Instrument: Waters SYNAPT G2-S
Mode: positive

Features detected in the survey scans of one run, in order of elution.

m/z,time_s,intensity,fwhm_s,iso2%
274.899,322,1.5e2,23,-
245.864,322,1.4e2,9,-
194.908,322,1.3e2,32,-
195.122,322,1.3e2,17,-
200.981,323,3.6e2,20,-
176.981,323,1.5e2,35,-
216.942,323,1.0e2,20,-
146.997,323,9.9e1,16,-
267.129,323,9.3e1,8,-
250.919,323,8.3e1,8,-
190.964,324,1.3e2,18,-
309.203,324,1.2e2,27,-
244.885,324,1.0e2,9,-
116.965,325,1.3e2,13,-
159.013,325,1.1e2,8,-
276.896,325,1.1e2,32,-
136.991,325,1.0e2,6,-
264.908,325,1.0e2,9,-
242.923,325,8.9e1,16,-
161.132,326,9.0e1,41,-
258.902,326,8.5e1,5,-
256.889,327,1.3e2,33,-
194.937,327,1.2e2,10,-
282.220,327,1.1e2,20,-
232.958,327,9.1e1,32,-
136.937,327,8.4e1,11,-
317.049,328,3.3e2,80,-
164.128,328,1.9e2,44,-
178.949,328,1.4e2,31,-
176.987,328,1.3e2,6,-
278.903,328,9.9e1,17,-
192.941,329,2.1e2,89,-
172.991,329,1.4e2,26,-
206.914,330,1.4e2,16,-
120.011,330,1.4e2,21,-
136.989,330,1.3e2,10,-
195.911,330,1.2e2,21,-
132.981,330,1.1e2,10,-
186.891,330,8.9e1,17,-
127.979,330,8.8e1,8,-
238.944,330,8.3e1,17,-
274.894,331,1.5e2,6,-
190.943,332,1.8e2,12,-
292.889,332,8.2e1,7,-
142.964,332,8.2e1,24,-
286.890,333,1.4e2,11,-
119.090,333,1.2e2,18,-
193.941,333,1.2e2,22,-
158.977,333,1.2e2,20,-
284.895,333,1.1e2,22,-
212.900,333,1.1e2,11,-
159.946,333,1.1e2,52,-
318.052,333,1.0e2,20,-
166.929,333,8.7e1,25,-
235.168,333,8.3e1,11,-
276.908,334,1.8e2,35,-
184.993,334,1.6e2,20,-
296.846,334,1.5e2,8,-
140.980,334,1.1e2,17,-
278.908,334,1.0e2,6,-
157.962,334,1.0e2,14,-
157.083,334,9.4e1,31,-
316.867,334,8.5e1,10,-
180.947,335,4.2e2,8,-
272.881,335,2.4e2,10,-
276.905,335,1.5e2,25,-
298.881,335,1.4e2,7,-
154.983,335,1.3e2,25,-
282.907,335,1.2e2,7,-
282.221,335,1.2e2,14,-
247.904,335,9.2e1,7,-
220.179,335,8.4e1,14,-
204.964,337,9.6e1,11,-
290.889,337,9.6e1,7,-
195.120,338,1.5e2,24,-
130.965,338,1.0e2,25,-
180.909,338,9.3e1,25,-
176.989,338,8.4e1,9,-
202.895,339,3.0e2,12,-
192.961,339,2.1e2,71,-
176.985,339,1.0e2,11,-
114.964,339,8.2e1,5,-
299.061,340,1.5e2,30,-
172.985,340,1.3e2,26,-
270.917,340,1.3e2,28,-
254.867,340,1.1e2,22,-
202.939,340,1.0e2,18,-
130.932,340,1.0e2,16,-
194.906,340,9.3e1,14,-
230.958,341,1.5e2,10,-
120.024,341,1.3e2,113,-
220.906,341,1.3e2,12,-
136.953,341,9.0e1,22,-
112.967,341,8.4e1,8,-
232.953,341,8.4e1,6,-
198.915,342,1.5e2,27,-
212.932,342,1.2e2,7,-
177.956,342,9.8e1,48,-
166.945,342,8.7e1,31,-
190.945,343,1.4e2,14,-
